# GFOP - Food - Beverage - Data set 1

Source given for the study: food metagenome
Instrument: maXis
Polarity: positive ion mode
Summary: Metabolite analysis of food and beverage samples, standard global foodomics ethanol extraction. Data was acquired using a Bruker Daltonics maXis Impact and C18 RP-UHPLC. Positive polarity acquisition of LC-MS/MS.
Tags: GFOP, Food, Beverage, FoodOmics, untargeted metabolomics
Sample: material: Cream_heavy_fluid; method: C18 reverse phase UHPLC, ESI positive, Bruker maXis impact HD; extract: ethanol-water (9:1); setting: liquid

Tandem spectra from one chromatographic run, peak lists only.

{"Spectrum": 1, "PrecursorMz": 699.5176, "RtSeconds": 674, "peaks": [[699.5159,100],[697.4947,7],[646.3721,7],[645.3668,17],[611.4697,4],[603.5328,4],[575.4218,5],[549.4106,6],[419.2798,4],[293.2118,11],[184.0771,6]]}

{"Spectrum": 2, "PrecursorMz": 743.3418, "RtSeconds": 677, "peaks": [[601.5107,5],[600.5049,23],[599.5022,25],[577.4386,8],[576.4327,43],[575.4297,100],[487.3769,5],[465.3942,5],[409.3284,5],[306.2838,4],[293.1769,6],[271.1890,5],[263.2410,4],[236.2365,7]]}

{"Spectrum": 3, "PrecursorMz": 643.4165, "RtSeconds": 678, "peaks": [[577.4271,4],[576.4337,37],[575.4315,100],[559.4313,8],[487.3752,5],[465.3917,5],[409.3401,7],[293.2051,10],[271.1955,7],[237.1467,4]]}

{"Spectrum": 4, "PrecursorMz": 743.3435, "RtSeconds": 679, "peaks": [[601.5169,7],[600.5081,19],[599.5024,41],[577.4360,8],[576.4326,45],[575.4283,100],[549.4175,4],[487.3739,4],[465.3922,5],[293.1778,4],[264.2756,4],[263.2372,7],[250.2540,5],[236.2373,13]]}

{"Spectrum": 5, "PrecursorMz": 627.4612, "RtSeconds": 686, "peaks": [[627.4589,100],[624.0370,12],[563.4276,13],[562.4479,9],[561.4476,44],[539.4088,9],[518.4325,8],[517.4160,10],[427.2814,7],[405.3030,6],[349.2361,8],[328.2590,5],[327.2534,13],[183.1772,5]]}

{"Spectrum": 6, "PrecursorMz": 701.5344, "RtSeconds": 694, "peaks": [[701.5311,100],[699.5165,38],[613.4799,7],[321.2420,4],[319.2214,5],[317.2059,6],[293.2143,8],[291.1981,4],[289.1799,5],[184.0726,6]]}

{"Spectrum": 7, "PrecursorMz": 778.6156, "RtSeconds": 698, "peaks": [[778.6165,100],[775.6082,1],[639.4960,1]]}

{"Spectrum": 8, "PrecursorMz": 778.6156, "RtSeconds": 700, "peaks": [[778.6154,100],[640.4999,2],[639.4910,4],[577.4507,4],[549.4457,3],[158.9649,4],[146.9868,3]]}

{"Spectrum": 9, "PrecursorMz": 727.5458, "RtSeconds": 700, "peaks": [[727.5502,100],[725.5277,32],[725.1457,6],[639.4936,7],[447.3164,10],[321.2429,8],[319.2305,6],[184.0750,6]]}

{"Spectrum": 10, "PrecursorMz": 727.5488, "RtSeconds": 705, "peaks": [[727.5475,62],[687.4421,10],[686.4390,39],[685.4354,100],[640.5009,4],[639.4993,3],[445.2910,4],[320.2318,2],[319.2251,10]]}

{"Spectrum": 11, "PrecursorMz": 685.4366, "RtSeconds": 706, "peaks": [[685.4357,100]]}

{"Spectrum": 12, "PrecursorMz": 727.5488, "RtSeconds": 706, "peaks": [[727.5505,16],[687.4397,11],[686.4391,37],[685.4359,100],[319.2279,3]]}

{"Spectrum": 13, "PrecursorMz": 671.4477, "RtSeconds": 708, "peaks": [[605.4666,7],[604.4611,39],[603.4580,100],[515.4033,3],[494.4219,3],[493.4290,6],[409.3266,4],[321.2019,7],[300.2265,3],[299.2213,7],[293.2108,5],[90.9793,3]]}

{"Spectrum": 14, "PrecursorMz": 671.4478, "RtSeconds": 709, "peaks": [[605.4702,8],[604.4642,35],[603.4636,100],[515.4091,4],[493.4326,8],[431.3108,4],[299.2178,5],[293.2109,10],[155.1451,5],[109.1006,4],[95.0885,5]]}

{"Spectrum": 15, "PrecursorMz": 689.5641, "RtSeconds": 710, "peaks": [[689.5618,100],[687.4592,18],[687.1335,20],[686.7864,43],[686.4493,61],[686.1176,26],[601.4764,9],[467.4160,6],[447.3080,6],[439.3834,5],[433.3321,7],[411.3474,10],[383.3194,5],[321.2429,6]]}

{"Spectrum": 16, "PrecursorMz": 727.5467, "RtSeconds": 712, "peaks": [[727.5497,100],[686.4427,3],[685.4292,9],[641.5099,4],[639.4927,6],[603.4673,4],[589.4820,5],[447.3084,4],[446.3090,3],[445.2948,11],[409.3362,5],[321.2411,7],[320.2334,5],[319.2229,14]]}

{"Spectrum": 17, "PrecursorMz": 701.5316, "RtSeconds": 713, "peaks": [[701.5312,100],[699.5057,4],[630.4803,10],[615.4982,6],[613.4772,12],[591.5016,4],[563.4630,5],[447.3029,4],[419.2770,5],[417.2617,4],[409.3273,7],[319.2250,14],[293.2112,10],[184.0740,8]]}

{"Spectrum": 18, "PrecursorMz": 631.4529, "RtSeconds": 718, "peaks": [[629.4781,12],[565.4742,8],[564.4682,32],[563.4649,100],[90.9776,4]]}

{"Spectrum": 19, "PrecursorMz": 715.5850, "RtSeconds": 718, "peaks": [[715.5844,100],[577.5233,10],[574.4863,6],[573.4908,21],[437.3693,6],[433.3261,5]]}

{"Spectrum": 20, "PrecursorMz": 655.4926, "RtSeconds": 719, "peaks": [[655.4907,100],[591.4954,10],[590.4879,23],[589.4828,49],[567.4365,7],[546.4611,5],[545.4539,9],[377.2689,12],[355.2888,13]]}

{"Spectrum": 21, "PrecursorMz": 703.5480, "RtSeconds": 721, "peaks": [[703.5508,100],[701.5292,31],[690.1304,6],[475.3408,5],[383.3187,4],[322.2436,4],[321.2396,13],[293.2108,6]]}

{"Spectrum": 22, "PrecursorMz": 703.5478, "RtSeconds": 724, "peaks": [[703.5475,100],[701.5456,7],[701.4735,3],[690.7958,2],[588.4604,3],[587.4544,6],[476.3427,3],[475.3366,5],[447.3070,3],[411.3442,3],[383.3159,2],[322.2464,3],[321.2406,8],[293.2086,7]]}

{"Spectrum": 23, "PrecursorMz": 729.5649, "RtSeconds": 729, "peaks": [[729.5632,100],[727.5502,7],[727.4713,2],[642.5102,3],[641.5151,6],[613.4778,3],[448.3116,4],[447.3108,6],[410.3330,1],[409.3311,3],[322.2455,2],[321.2401,12],[319.2330,1],[293.2127,4]]}

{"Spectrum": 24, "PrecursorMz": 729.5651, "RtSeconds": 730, "peaks": [[729.5632,100],[727.5467,3],[727.4686,2],[642.5179,2],[641.5129,8],[613.4790,3],[448.3126,2],[447.3103,11],[437.3633,2],[409.3352,3],[322.2455,2],[321.2401,13],[319.2249,3],[293.2071,4]]}

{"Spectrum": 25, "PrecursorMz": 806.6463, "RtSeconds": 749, "peaks": [[806.6494,100],[750.5135,2],[749.4951,2],[625.5139,2],[605.4739,3],[604.5470,3],[146.9807,7]]}

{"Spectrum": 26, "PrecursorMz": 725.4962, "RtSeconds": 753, "peaks": [[725.4907,14],[659.5090,9],[658.5084,39],[657.5076,100],[592.5028,13],[591.4968,25],[569.4541,4],[547.4690,4],[429.3008,5],[407.3178,8],[377.2672,5],[355.2925,6],[90.9779,6]]}

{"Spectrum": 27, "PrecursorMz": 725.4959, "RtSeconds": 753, "peaks": [[725.4954,17],[659.5215,9],[658.5139,50],[657.5089,100],[592.5061,11],[591.4978,21],[569.4588,5],[547.4765,5],[429.2954,4],[408.3248,4],[407.3165,5],[377.2657,6],[355.2869,10],[319.2263,4]]}

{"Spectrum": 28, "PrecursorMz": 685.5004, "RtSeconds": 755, "peaks": [[683.5229,49],[619.4980,6],[618.5176,39],[617.5126,100],[595.4711,4],[433.3293,4]]}

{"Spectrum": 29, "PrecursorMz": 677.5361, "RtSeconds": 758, "peaks": [[677.5320,100],[675.5267,23],[574.4866,5],[573.4848,19],[552.5079,5],[551.5043,9],[546.4567,4],[545.4474,8],[524.4813,4],[523.4715,15],[421.2908,7],[327.2499,9],[239.2388,8],[155.0704,10]]}

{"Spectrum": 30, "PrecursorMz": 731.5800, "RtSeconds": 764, "peaks": [[731.5787,100],[729.5632,12],[616.5031,2],[615.4979,7],[592.5004,2],[575.5062,2],[475.3356,8],[411.3515,3],[321.2381,11]]}

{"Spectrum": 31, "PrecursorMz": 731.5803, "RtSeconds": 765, "peaks": [[731.5787,100],[729.5667,11],[616.5010,2],[615.4940,6],[597.4792,2],[592.5010,3],[587.4659,2],[476.3441,2],[475.3388,8],[412.3535,2],[411.3501,3],[322.2388,3],[321.2395,13],[293.2071,5]]}

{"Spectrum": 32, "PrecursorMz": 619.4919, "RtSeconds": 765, "peaks": [[619.4866,64],[617.5086,100],[617.4486,11],[558.0191,25],[540.0017,84],[477.9917,37],[476.0014,18],[455.9846,12],[415.9842,14],[393.9844,13]]}

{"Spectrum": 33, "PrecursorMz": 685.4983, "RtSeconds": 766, "peaks": [[683.4999,7],[620.4878,6],[619.5027,21],[618.5161,50],[617.5132,100],[90.9782,3]]}

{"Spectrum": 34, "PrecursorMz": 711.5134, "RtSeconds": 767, "peaks": [[709.5342,32],[646.5143,6],[645.5080,8],[644.5323,35],[643.5278,100]]}

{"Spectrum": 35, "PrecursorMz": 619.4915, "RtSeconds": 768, "peaks": [[619.4894,100],[617.5121,44],[558.0139,12],[540.0091,54],[531.4478,11],[509.4560,10],[477.9886,17],[475.9975,15],[455.9817,11],[415.9762,13],[413.9773,13],[393.9666,19],[377.2623,10],[355.2887,10]]}

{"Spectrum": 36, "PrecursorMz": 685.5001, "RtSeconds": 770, "peaks": [[683.5266,7],[621.5026,8],[620.4914,30],[619.4922,100],[618.5111,15],[617.5149,54],[509.4556,11],[369.3014,5],[355.2838,5]]}

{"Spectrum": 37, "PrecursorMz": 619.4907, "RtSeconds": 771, "peaks": [[619.4896,100],[617.5064,10],[616.5826,13],[558.0153,28],[540.0072,52],[510.4599,8],[509.4559,13],[477.9918,17],[475.9986,13],[455.9989,7],[415.9739,6],[393.9747,14],[355.2871,9],[225.2230,8]]}

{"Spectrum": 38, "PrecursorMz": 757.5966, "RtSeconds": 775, "peaks": [[757.5963,100],[755.5836,4],[671.5240,4],[641.5176,3],[621.4849,10],[620.4838,4],[619.4951,14],[585.4578,4],[529.3877,4],[501.3585,5],[321.2394,5],[319.2267,8],[184.0762,6],[164.0096,6]]}

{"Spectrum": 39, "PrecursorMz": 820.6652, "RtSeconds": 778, "peaks": [[820.6645,100],[735.5654,1]]}

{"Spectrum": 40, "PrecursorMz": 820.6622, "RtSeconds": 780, "peaks": [[820.6638,100],[817.6748,2],[735.5598,2]]}

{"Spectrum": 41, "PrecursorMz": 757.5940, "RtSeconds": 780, "peaks": [[757.5980,100],[755.5735,5],[719.4739,3],[697.5460,3],[641.5158,3],[621.4813,10],[599.5098,7],[475.3344,4],[437.3739,3],[321.2415,12],[319.2243,11],[184.0759,6],[164.0082,8],[120.9670,3]]}

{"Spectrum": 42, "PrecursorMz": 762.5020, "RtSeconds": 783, "peaks": [[762.5019,79],[760.6163,24],[760.4735,11],[759.6132,61],[759.4717,15],[720.4634,30],[719.4601,58],[622.4890,46],[621.4866,93],[600.5104,31],[599.5023,45],[184.0741,52],[164.0099,100],[120.9678,40]]}
